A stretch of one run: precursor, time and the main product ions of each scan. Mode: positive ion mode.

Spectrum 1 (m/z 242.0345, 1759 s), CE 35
225.102 / 7
223.957 / 17
223.077 / 5
219.140 / 7
214.243 / 8
205.795 / 3
205.001 / 2
201.017 / 100
171.196 / 9
149.152 / 4
116.149 / 4
91.054 / 3

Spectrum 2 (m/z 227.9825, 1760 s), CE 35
210.022 / 3
186.871 / 100

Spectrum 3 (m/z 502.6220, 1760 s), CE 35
485.883 / 7
485.144 / 100
484.243 / 88
483.036 / 17
476.967 / 24
474.117 / 82
460.978 / 48
459.803 / 15
457.491 / 70
455.870 / 9
427.863 / 29
423.311 / 38
415.912 / 35
397.908 / 22
375.153 / 9
305.010 / 12
281.156 / 12

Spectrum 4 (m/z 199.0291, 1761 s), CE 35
181.194 / 12
180.030 / 8
163.195 / 6
157.921 / 100
135.116 / 5
128.148 / 14
125.061 / 10
121.060 / 21
113.988 / 10
110.867 / 31
109.037 / 5
107.051 / 31
105.967 / 7
104.980 / 5
99.996 / 11
97.060 / 38
95.951 / 8
94.985 / 23
93.019 / 20
86.046 / 9
83.998 / 5
83.004 / 34
81.034 / 16
78.936 / 11
71.997 / 6
70.007 / 5
69.001 / 18
67.083 / 7

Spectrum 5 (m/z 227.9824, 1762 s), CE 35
210.117 / 4
186.952 / 100

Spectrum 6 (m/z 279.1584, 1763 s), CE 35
261.057 / 9
251.159 / 3
237.946 / 13
237.104 / 3
205.027 / 100
167.025 / 11
148.974 / 34

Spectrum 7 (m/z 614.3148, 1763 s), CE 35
604.805 / 14
602.283 / 37
599.198 / 38
597.524 / 63
596.152 / 100
593.996 / 36
593.053 / 79
583.372 / 12
580.904 / 22
572.961 / 20
570.959 / 14
568.904 / 15
568.032 / 18
555.042 / 10
523.484 / 20
488.093 / 18
441.376 / 18
404.025 / 23

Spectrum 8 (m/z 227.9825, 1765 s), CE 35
209.894 / 4
187.024 / 100

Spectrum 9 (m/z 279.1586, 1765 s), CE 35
261.046 / 6
237.930 / 9
233.046 / 2
204.892 / 100
204.220 / 9
167.061 / 11
149.052 / 29

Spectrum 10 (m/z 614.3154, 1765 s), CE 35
600.084 / 29
595.909 / 43
593.148 / 81
587.151 / 31
578.757 / 7
578.027 / 22
572.550 / 74
571.767 / 10
569.650 / 20
567.946 / 52
545.142 / 100
543.851 / 15
534.164 / 11
521.165 / 35
469.898 / 10
373.163 / 18
364.015 / 8
357.310 / 19
305.357 / 31
264.970 / 19
243.069 / 15

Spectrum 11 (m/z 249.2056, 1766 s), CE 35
237.934 / 2
231.055 / 22
221.069 / 6
208.979 / 6
208.194 / 11
203.004 / 3
193.150 / 4
175.087 / 6
173.130 / 100
161.069 / 4
117.026 / 13
115.072 / 41
101.011 / 3

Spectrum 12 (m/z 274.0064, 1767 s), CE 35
259.056 / 4
256.117 / 29
255.267 / 66
250.825 / 37
246.203 / 3
237.072 / 6
232.892 / 100
231.078 / 20
229.027 / 15
228.155 / 6
227.142 / 5
217.155 / 5
204.171 / 3
201.201 / 5
200.179 / 5
187.167 / 5
180.895 / 4
177.085 / 7
174.044 / 3
171.081 / 4
161.130 / 9
151.083 / 5
138.913 / 5
134.897 / 22
123.060 / 8
101.870 / 2

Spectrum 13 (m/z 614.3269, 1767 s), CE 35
595.924 / 100
585.908 / 13
572.697 / 10
570.708 / 45
569.886 / 8
568.163 / 43
556.956 / 31
554.714 / 7
549.991 / 21
549.134 / 7
466.539 / 36
445.358 / 22
425.503 / 12
307.247 / 44
287.110 / 20

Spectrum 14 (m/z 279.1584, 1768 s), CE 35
261.200 / 9
237.978 / 8
237.225 / 4
204.993 / 100
200.992 / 3
167.015 / 9
148.927 / 31

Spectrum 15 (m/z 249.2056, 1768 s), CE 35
231.007 / 23
221.122 / 2
208.045 / 11
205.179 / 7
202.984 / 5
193.110 / 5
191.192 / 2
179.215 / 2
175.031 / 4
173.157 / 100
160.994 / 4
149.939 / 2
133.008 / 6
117.021 / 15
114.857 / 33
101.076 / 6

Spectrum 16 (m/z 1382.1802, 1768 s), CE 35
1313.489 / 45
1291.332 / 100

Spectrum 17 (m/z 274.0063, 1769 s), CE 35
257.008 / 15
256.069 / 100
255.276 / 48
251.080 / 10
245.117 / 7
239.071 / 3
232.972 / 79
231.770 / 3
231.092 / 7
227.172 / 6
219.119 / 4
216.237 / 6
214.261 / 5
198.801 / 2
193.060 / 7
186.187 / 4
177.871 / 3
175.189 / 5
171.197 / 3
167.966 / 5
162.008 / 3
155.052 / 13
146.156 / 2
135.037 / 4
111.072 / 3

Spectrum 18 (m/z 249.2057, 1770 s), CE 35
232.849 / 3
231.126 / 16
221.053 / 5
208.976 / 2
208.037 / 8
204.992 / 3
203.101 / 4
193.060 / 3
191.002 / 3
188.930 / 2
174.879 / 12
172.988 / 100
116.978 / 13
114.882 / 30
101.021 / 4

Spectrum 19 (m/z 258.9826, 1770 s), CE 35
241.096 / 10
240.212 / 6
218.017 / 100
216.983 / 5
213.116 / 2
184.960 / 3
174.952 / 3

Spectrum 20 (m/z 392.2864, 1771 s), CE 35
384.085 / 4
382.890 / 8
377.141 / 6
375.058 / 18
373.995 / 43
368.153 / 6
364.710 / 3
364.109 / 7
356.434 / 7
350.862 / 14
349.791 / 3
346.849 / 5
346.164 / 3
336.213 / 18
303.877 / 4
302.992 / 5
280.091 / 34
279.234 / 7
261.165 / 17
167.977 / 29
166.979 / 25
150.079 / 92
149.059 / 100
134.870 / 3
134.041 / 5
112.894 / 4

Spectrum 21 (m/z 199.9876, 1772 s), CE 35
182.128 / 3
158.879 / 100

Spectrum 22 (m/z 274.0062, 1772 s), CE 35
259.271 / 6
257.033 / 4
256.040 / 100
251.130 / 6
246.174 / 12
245.194 / 3
237.162 / 8
233.055 / 68
232.086 / 5
230.224 / 14
229.229 / 4
227.981 / 26
226.991 / 15
217.161 / 27
203.161 / 14
179.230 / 8
178.078 / 4
177.204 / 31
175.093 / 11
174.062 / 5
171.206 / 4
169.152 / 6
165.170 / 6
149.121 / 8
134.027 / 7
133.029 / 5
127.074 / 17
80.870 / 10

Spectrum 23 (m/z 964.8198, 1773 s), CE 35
962.801 / 64
947.768 / 18
936.830 / 100
928.887 / 92
919.026 / 88
901.518 / 53

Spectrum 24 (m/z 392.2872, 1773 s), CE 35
381.869 / 2
375.315 / 7
373.391 / 3
365.090 / 12
351.097 / 34
347.057 / 14
345.728 / 2
333.265 / 6
320.987 / 5
315.995 / 5
313.104 / 3
279.990 / 18
276.066 / 4
251.996 / 3
248.176 / 6
214.198 / 3
208.120 / 3
167.976 / 14
166.985 / 32
150.977 / 2
150.052 / 40
149.050 / 100
131.122 / 2

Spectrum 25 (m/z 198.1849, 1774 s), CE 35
181.189 / 12
180.139 / 36
163.181 / 20
157.027 / 68
142.145 / 11
139.157 / 11
128.100 / 23
125.046 / 18
121.082 / 54
119.988 / 10
114.075 / 22
111.062 / 41
109.141 / 11
107.058 / 53
106.022 / 29
104.991 / 28
100.076 / 32
96.974 / 75
95.055 / 49
93.053 / 43
86.005 / 16
82.950 / 100
80.963 / 38
78.976 / 18
72.003 / 17
70.964 / 15
68.943 / 51
66.989 / 18

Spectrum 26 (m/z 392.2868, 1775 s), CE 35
379.856 / 10
375.341 / 10
374.269 / 23
362.790 / 2
356.380 / 4
351.972 / 3
350.956 / 25
348.935 / 7
346.045 / 9
340.908 / 6
336.377 / 5
311.098 / 5
280.108 / 22
278.925 / 19
276.317 / 3
251.226 / 2
168.039 / 15
167.092 / 31
149.979 / 61
149.088 / 100
122.147 / 6

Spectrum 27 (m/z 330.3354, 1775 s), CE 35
312.379 / 100
288.984 / 8
286.258 / 6
284.176 / 4
106.044 / 8
102.111 / 3

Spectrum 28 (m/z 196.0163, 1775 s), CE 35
179.111 / 2
172.897 / 5
167.963 / 6
161.027 / 2
154.895 / 67
151.982 / 6
151.144 / 2
139.144 / 14
138.063 / 100
133.877 / 2
132.982 / 6
110.145 / 4
89.059 / 2

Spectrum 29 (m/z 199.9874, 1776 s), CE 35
182.078 / 2
158.877 / 100

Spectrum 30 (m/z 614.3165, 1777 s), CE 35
605.331 / 69
599.656 / 69
597.222 / 100
595.930 / 86
595.172 / 15
591.391 / 22
573.788 / 39
572.794 / 10
571.884 / 31
570.548 / 18
569.551 / 23
568.144 / 24
545.015 / 41
540.461 / 22
478.041 / 14
464.556 / 7
456.212 / 38
410.059 / 7
329.320 / 79
304.874 / 30
298.856 / 33

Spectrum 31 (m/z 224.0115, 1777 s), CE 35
210.092 / 3
208.955 / 2
208.142 / 18
207.095 / 20
206.129 / 9
205.145 / 7
200.859 / 6
195.991 / 4
195.167 / 6
182.932 / 100
177.183 / 3
168.119 / 4
167.047 / 2
164.902 / 3
162.194 / 2
159.962 / 3
153.080 / 28
152.051 / 18
146.094 / 3
137.027 / 3
121.080 / 3
109.998 / 2
104.952 / 3

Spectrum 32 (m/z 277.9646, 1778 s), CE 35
260.042 / 12
259.038 / 15
237.075 / 63
235.209 / 100
232.042 / 8
231.237 / 4
222.935 / 6
222.198 / 4
201.203 / 4
187.133 / 3
177.193 / 2
166.047 / 2
153.129 / 3
149.154 / 3
137.008 / 6

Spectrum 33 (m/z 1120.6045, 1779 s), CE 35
1061.900 / 18
1021.207 / 31
990.052 / 100
810.037 / 45
788.734 / 53

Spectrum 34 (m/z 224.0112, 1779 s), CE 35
210.118 / 3
209.132 / 8
208.040 / 20
207.208 / 11
203.927 / 2
200.810 / 12
195.010 / 7
182.888 / 100
178.103 / 5
153.074 / 20
152.132 / 11
139.937 / 3
135.899 / 2
123.166 / 3
117.102 / 3
111.852 / 2

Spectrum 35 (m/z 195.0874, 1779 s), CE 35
176.974 / 17
166.945 / 2
163.047 / 5
153.983 / 5
150.946 / 7
139.088 / 2
138.094 / 100
133.008 / 7
89.000 / 10

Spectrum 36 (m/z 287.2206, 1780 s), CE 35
277.771 / 2
275.323 / 5
273.263 / 3
270.295 / 12
269.221 / 100
257.168 / 5
251.112 / 11
246.912 / 4
246.037 / 84
245.212 / 12
241.138 / 16
233.749 / 4
231.188 / 10
229.111 / 5
225.038 / 15
223.234 / 6
203.110 / 3
199.114 / 17
189.163 / 3
186.911 / 6
174.972 / 10
172.181 / 5
170.984 / 7
164.895 / 15
162.948 / 11
160.895 / 9
124.990 / 9
110.856 / 3

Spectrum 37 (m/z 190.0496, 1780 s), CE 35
174.981 / 9
173.082 / 2
172.042 / 65
166.799 / 3
162.102 / 8
161.120 / 3
158.004 / 2
148.931 / 100
144.886 / 2
130.042 / 2

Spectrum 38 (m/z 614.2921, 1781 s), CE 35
605.100 / 58
599.772 / 85
598.825 / 18
597.156 / 46
596.233 / 16
595.525 / 100
591.045 / 49
589.959 / 40
579.200 / 40
573.115 / 100
571.003 / 18
567.946 / 8
558.019 / 18
553.138 / 28
551.947 / 21
541.927 / 57
524.940 / 9
522.070 / 48
382.171 / 15
376.329 / 25
358.097 / 10
314.336 / 10

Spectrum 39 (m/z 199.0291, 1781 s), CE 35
181.208 / 12
163.111 / 7
158.019 / 100
156.135 / 4
135.112 / 5
128.135 / 9
125.127 / 10
124.010 / 4
123.095 / 4
121.101 / 19
114.051 / 11
111.088 / 31
106.991 / 24
104.999 / 6
100.114 / 11
97.044 / 33
95.078 / 17
92.916 / 22
86.041 / 9
83.981 / 6
82.938 / 41
81.963 / 4
81.026 / 18
79.024 / 9
72.091 / 5
70.916 / 5
68.996 / 25
67.048 / 6

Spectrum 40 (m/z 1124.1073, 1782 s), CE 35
1106.140 / 51
992.436 / 13
991.780 / 100
979.018 / 45
900.177 / 18
891.235 / 23
653.302 / 26

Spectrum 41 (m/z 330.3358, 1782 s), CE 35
312.369 / 100
302.213 / 3
288.838 / 8
254.016 / 3
252.132 / 3
250.941 / 3
106.012 / 7
101.897 / 5

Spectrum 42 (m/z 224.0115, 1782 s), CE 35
209.064 / 3
208.155 / 14
207.071 / 27
206.139 / 16
205.235 / 16
204.107 / 2
200.905 / 6
196.015 / 6
195.123 / 4
186.860 / 3
182.946 / 100
180.991 / 5
180.048 / 4
178.183 / 3
177.158 / 4
168.071 / 3
161.936 / 2
159.045 / 4
153.084 / 18
152.058 / 14
148.899 / 2
123.033 / 3
93.122 / 3

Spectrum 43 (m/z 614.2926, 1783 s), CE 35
604.500 / 24
597.083 / 49
595.880 / 100
585.236 / 10
578.162 / 3
577.463 / 11
575.013 / 13
572.930 / 17
568.981 / 3
554.730 / 3
552.702 / 4
534.872 / 2
532.737 / 8
526.611 / 24
509.800 / 29
462.385 / 3
432.717 / 9
356.010 / 10
316.121 / 10
281.161 / 2
218.962 / 4

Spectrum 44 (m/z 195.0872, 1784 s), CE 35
177.066 / 12
163.059 / 2
153.971 / 3
150.852 / 5
138.030 / 100
133.031 / 7
110.094 / 3
89.045 / 7

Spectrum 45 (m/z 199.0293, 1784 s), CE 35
181.173 / 10
171.150 / 7
163.149 / 7
157.985 / 100
139.181 / 5
135.083 / 5
128.168 / 10
122.146 / 4
121.061 / 17
114.014 / 13
111.064 / 29
109.033 / 6
107.022 / 20
104.958 / 4
99.963 / 9
97.990 / 5
97.047 / 35
96.110 / 7
95.120 / 16
93.007 / 14
85.996 / 8
83.088 / 28
80.964 / 17
79.001 / 8
72.089 / 10
70.942 / 7
69.058 / 15
66.985 / 7

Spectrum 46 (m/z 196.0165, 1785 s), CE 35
177.962 / 16
177.041 / 6
172.892 / 3
168.041 / 2
154.940 / 67
151.980 / 8
150.978 / 6
139.136 / 12
138.024 / 100
133.100 / 4
109.961 / 5
89.050 / 3
82.945 / 2

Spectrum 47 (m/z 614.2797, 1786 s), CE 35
601.115 / 22
596.989 / 100
596.094 / 70
589.629 / 10
586.946 / 26
568.374 / 27
567.622 / 40
552.903 / 26
535.795 / 48
524.433 / 68
519.885 / 39
485.234 / 47
467.305 / 9
454.839 / 11
373.926 / 23
309.235 / 7
176.997 / 17

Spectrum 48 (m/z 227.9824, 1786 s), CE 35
210.154 / 5
186.908 / 100

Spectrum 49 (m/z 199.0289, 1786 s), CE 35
181.098 / 10
180.148 / 5
163.163 / 3
157.975 / 100
156.124 / 4
139.164 / 5
135.053 / 5
128.146 / 8
125.068 / 7
121.105 / 10
114.038 / 8
111.012 / 21
109.085 / 3
107.025 / 15
105.038 / 4
100.035 / 12
96.944 / 25
95.930 / 3
94.866 / 13
92.978 / 14
86.005 / 6
84.037 / 3
83.014 / 27
80.993 / 14
78.988 / 5
72.019 / 6
69.015 / 14
66.992 / 4

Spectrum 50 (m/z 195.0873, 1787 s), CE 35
176.967 / 12
167.090 / 4
153.903 / 6
150.918 / 6
137.980 / 100
135.013 / 2
133.026 / 6
110.140 / 3
89.033 / 8

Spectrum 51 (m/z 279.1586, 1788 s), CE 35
261.038 / 9
237.861 / 12
204.918 / 100
201.207 / 2
167.002 / 9
148.980 / 22

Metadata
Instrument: LTQ-FT (Thermo Fisher Scientific)
This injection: a blank or control run
Data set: LC-MS analysis of parsley
